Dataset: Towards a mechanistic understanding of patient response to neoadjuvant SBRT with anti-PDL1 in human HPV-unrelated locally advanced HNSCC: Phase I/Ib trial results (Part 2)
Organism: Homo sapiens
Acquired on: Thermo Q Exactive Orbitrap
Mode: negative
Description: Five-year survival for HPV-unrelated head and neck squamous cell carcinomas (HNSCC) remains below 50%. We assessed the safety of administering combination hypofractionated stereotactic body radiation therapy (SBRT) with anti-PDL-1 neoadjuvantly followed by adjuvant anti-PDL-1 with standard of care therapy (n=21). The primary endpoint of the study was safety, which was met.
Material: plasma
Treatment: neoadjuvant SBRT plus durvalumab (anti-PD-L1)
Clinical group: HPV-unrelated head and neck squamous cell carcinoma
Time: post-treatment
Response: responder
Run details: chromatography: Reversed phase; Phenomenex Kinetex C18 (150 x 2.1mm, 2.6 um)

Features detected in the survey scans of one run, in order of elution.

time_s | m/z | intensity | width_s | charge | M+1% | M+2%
196 | 160.910 | 3.1e4 | 3 | - | - | -
197 | 275.080 | 5.2e4 | 35 | - | - | -
197 | 214.056 | 3.9e4 | 7 | - | - | -
197 | 203.044 | 3.0e4 | 5 | - | - | -
197 | 203.068 | 4.7e4 | 16 | - | - | -
197 | 175.049 | 4.4e4 | 25 | - | - | -
197 | 124.027 | 4.4e4 | 11 | - | - | -
197 | 212.081 | 3.4e4 | 4 | - | - | -
197 | 170.022 | 7.9e4 | 37 | - | - | -
197 | 235.037 | 4.4e4 | 13 | - | - | -
197 | 194.021 | 4.1e4 | 3 | - | - | -
197 | 175.036 | 3.6e4 | 7 | - | - | -
197 | 269.248 | 3.2e4 | 1 | - | - | -
199 | 150.049 | 3.3e4 | 15 | - | - | -
199 | 180.018 | 2.9e4 | 5 | - | - | -
199 | 178.061 | 4.0e4 | 20 | - | - | -
199 | 110.023 | 3.3e4 | 3 | - | - | -
199 | 114.018 | 3.2e4 | 4 | - | - | -
200 | 112.014 | 3.4e4 | 7 | - | - | -
200 | 154.027 | 1.6e5 | 5 | - | - | -
201 | 279.111 | 5.9e4 | 39 | - | - | -
201 | 160.910 | 3.1e4 | 4 | - | - | -
201 | 150.066 | 1.3e5 | 36 | - | - | -
201 | 75.007 | 7.7e4 | 35 | - | - | -
201 | 159.041 | 6.5e4 | 46 | - | - | -
201 | 197.034 | 5.7e4 | 50 | - | - | -
201 | 228.088 | 5.4e4 | 51 | - | - | -
201 | 291.111 | 5.0e4 | 29 | - | - | -
201 | 214.048 | 5.0e4 | 24 | - | - | -
201 | 147.019 | 4.6e4 | 5 | - | - | -
201 | 288.778 | 4.4e4 | 10 | - | - | -
201 | 228.100 | 4.2e4 | 3 | - | - | -
201 | 268.095 | 4.1e4 | 27 | - | - | -
201 | 214.109 | 4.1e4 | 2 | - | - | -
201 | 199.044 | 4.1e4 | 2 | - | - | -
201 | 112.984 | 3.2e4 | 5 | - | - | -
201 | 293.127 | 3.2e4 | 4 | - | - | -
201 | 84.021 | 3.1e4 | 5 | - | - | -
201 | 218.068 | 5.4e4 | 51 | - | - | -
201 | 136.998 | 4.4e4 | 26 | - | - | -
202 | 136.890 | 6.1e4 | 10 | - | - | -
202 | 241.120 | 3.1e4 | 4 | - | - | -
203 | 269.248 | 5.9e4 | 1 | - | - | -
203 | 175.037 | 3.8e4 | 4 | - | - | -
203 | 828.575 | 3.5e4 | 3 | - | - | -
203 | 134.058 | 2.0e5 | 35 | - | - | -
203 | 107.036 | 1.8e5 | 35 | - | - | -
203 | 129.032 | 1.7e5 | 46 | - | - | -
203 | 79.016 | 1.6e5 | 46 | - | - | -
203 | 174.077 | 1.5e5 | 36 | - | - | -
203 | 214.073 | 1.4e5 | 52 | - | - | -
203 | 96.055 | 1.4e5 | 36 | - | - | -
203 | 250.084 | 1.2e5 | 45 | - | - | -
203 | 138.066 | 1.2e5 | 17 | - | - | -
203 | 190.072 | 1.1e5 | 35 | - | - | -
203 | 109.022 | 1.0e5 | 34 | - | - | -
203 | 240.100 | 8.4e4 | 30 | - | - | -
203 | 85.003 | 8.3e4 | 39 | - | - | -
203 | 201.041 | 7.6e4 | 46 | - | - | -
203 | 205.072 | 7.1e4 | 40 | - | - | -
203 | 201.077 | 6.6e4 | 23 | - | - | -
203 | 246.053 | 6.2e4 | 39 | - | - | -
203 | 220.037 | 5.7e4 | 45 | - | - | -
203 | 176.093 | 5.6e4 | 34 | - | - | -
203 | 104.000 | 5.3e4 | 5 | - | - | -
203 | 254.116 | 5.2e4 | 26 | - | - | -
203 | 243.100 | 5.0e4 | 28 | - | - | -
203 | 199.081 | 3.7e4 | 4 | - | - | -
203 | 212.081 | 3.2e4 | 2 | - | - | -
203 | 265.095 | 3.2e4 | 4 | - | - | -
203 | 154.027 | 1.8e5 | 3 | - | - | -
203 | 197.082 | 5.4e4 | 28 | - | - | -
203 | 826.560 | 4.9e4 | 7 | - | - | -
203 | 255.063 | 3.8e4 | 14 | - | - | -
203 | 212.076 | 3.5e4 | 5 | - | - | -
203 | 247.048 | 3.5e4 | 2 | - | - | -
203 | 277.059 | 3.1e4 | 4 | - | - | -
203 | 237.064 | 2.9e4 | 2 | - | - | -
204 | 133.022 | 5.7e4 | 36 | - | - | -
204 | 247.073 | 4.7e4 | 8 | - | - | -
204 | 127.014 | 4.6e4 | 17 | - | - | -
204 | 213.041 | 4.1e4 | 12 | - | - | -
204 | 116.011 | 3.8e4 | 8 | - | - | -
204 | 126.008 | 3.8e4 | 9 | - | - | -
204 | 181.035 | 3.1e4 | 3 | - | - | -
205 | 237.089 | 1.9e5 | 31 | - | - | -
205 | 134.893 | 1.8e5 | 9 | - | - | -
205 | 183.067 | 1.7e5 | 36 | - | - | -
205 | 252.100 | 1.6e5 | 35 | - | - | -
205 | 173.033 | 1.6e5 | 51 | - | - | -
205 | 189.041 | 1.5e5 | 52 | - | - | -
205 | 176.057 | 1.4e5 | 52 | - | - | -
205 | 224.068 | 1.2e5 | 46 | - | - | -
205 | 148.062 | 1.2e5 | 36 | - | - | -
205 | 121.003 | 1.2e5 | 44 | - | - | -
205 | 176.020 | 1.1e5 | 46 | - | - | -
205 | 229.047 | 1.1e5 | 51 | - | - | -
205 | 187.025 | 1.1e5 | 45 | - | - | -
205 | 238.048 | 1.1e5 | 45 | - | - | -
205 | 239.105 | 1.0e5 | 36 | - | - | -
